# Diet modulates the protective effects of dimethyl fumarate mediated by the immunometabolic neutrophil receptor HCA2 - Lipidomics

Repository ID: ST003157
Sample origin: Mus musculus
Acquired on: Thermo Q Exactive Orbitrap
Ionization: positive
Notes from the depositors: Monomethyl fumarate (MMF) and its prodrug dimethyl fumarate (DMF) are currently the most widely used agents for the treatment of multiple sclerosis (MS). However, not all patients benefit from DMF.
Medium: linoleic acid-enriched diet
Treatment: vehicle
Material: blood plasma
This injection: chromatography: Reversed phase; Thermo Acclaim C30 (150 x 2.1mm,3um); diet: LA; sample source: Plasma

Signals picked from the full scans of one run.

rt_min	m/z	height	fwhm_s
11.44	1568.165	3.9e6	20
11.44	1619.176	3.5e6	23
11.44	820.582	3.3e6	17
11.44	1606.183	2.5e6	20
11.44	1213.883	1.4e6	17
11.44	1188.376	1.3e6	14
11.44	1628.168	1.2e6	20
11.50	848.616	1.1e7	17
11.50	782.571	8.3e6	20
11.50	832.581	6.7e6	17
11.50	1662.162	3.6e6	17
11.50	809.086	2.7e6	14
11.50	831.636	2.7e6	14
11.50	1235.879	2.6e6	14
11.50	771.642	2.0e6	14
11.50	806.567	1.6e6	58
11.55	718.575	1.2e7	17
11.55	748.587	9.4e6	17
11.55	825.620	8.6e6	27
11.55	818.602	6.4e6	27
11.55	745.623	4.4e6	17
11.55	870.659	1.8e6	13
11.61	1644.192	1.1e7	11
11.61	1620.191	8.7e6	47
11.61	1530.146	5.6e6	14
11.61	926.587	4.3e6	30
11.61	846.636	3.2e6	15
11.61	1442.875	1.9e6	21
11.61	1226.387	1.6e6	21
11.61	1620.693	1.5e6	30
11.67	1580.160	1.2e7	18
11.67	1633.211	4.9e6	21
11.67	837.702	4.0e6	14
11.67	752.560	3.1e6	18
11.67	1579.148	3.1e6	18
11.67	1239.897	2.9e6	24
11.67	1228.903	2.4e6	23
11.67	2088.508	2.2e6	17
11.67	2044.002	2.1e6	14
11.67	2447.299	2.1e6	17
11.67	1612.680	1.9e6	14
11.67	2029.976	1.8e6	18
11.67	2051.002	1.5e6	20
11.67	1233.899	1.4e6	20
11.67	2025.990	1.3e6	23
11.67	2038.488	1.1e6	20
11.67	2068.493	1.0e6	20
11.67	1679.695	9.9e5	20
11.67	2079.500	9.5e5	14
11.73	1610.211	9.7e6	21
11.73	2077.013	6.2e6	11
11.73	2077.516	5.5e6	14
11.73	2053.013	5.4e6	14
11.73	2471.318	4.9e6	11
11.73	2457.810	4.6e6	11
11.73	1658.208	4.4e6	17
11.73	1670.707	3.9e6	14
11.73	2042.016	3.7e6	11
11.73	2484.827	3.4e6	11
11.73	1645.700	3.0e6	17
11.73	1633.701	3.0e6	23
11.73	2481.811	2.9e6	11
11.73	2059.006	2.8e6	14
11.73	2089.010	2.4e6	14
11.73	2031.491	2.3e6	14
11.73	2034.499	2.2e6	14
11.73	1661.226	2.1e6	14
11.73	2063.500	2.0e6	14
11.73	2057.509	2.0e6	11
11.73	2440.793	1.9e6	14
11.73	2033.001	1.9e6	17
11.73	1638.233	1.9e6	26
11.73	836.108	1.8e6	23
11.73	1682.205	1.7e6	17
11.73	2046.500	1.7e6	14
11.73	1264.402	1.7e6	17
11.73	2431.800	1.6e6	17
11.73	2019.990	1.4e6	23
11.73	1704.199	1.4e6	23
11.73	2026.491	1.2e6	14
11.73	2074.995	1.2e6	23
11.73	2022.495	1.1e6	24
11.73	1614.701	1.1e6	23
11.73	1654.203	1.1e6	23
11.73	1616.197	1.1e6	23
11.73	2081.996	9.5e5	26
11.79	1646.708	6.1e6	20
11.79	812.515	5.6e6	23
11.79	2052.509	4.8e6	17
11.79	1252.404	3.9e6	20
11.79	1627.701	2.1e6	20
11.79	1230.918	2.1e6	11
11.79	2046.002	2.0e6	20
11.79	1591.173	1.8e6	21
11.79	824.108	1.7e6	23
11.79	1630.215	1.4e6	24
11.79	1663.181	1.3e6	23
11.79	1692.194	1.1e6	17
11.79	2086.493	1.1e6	17
11.79	1667.188	1.0e6	23
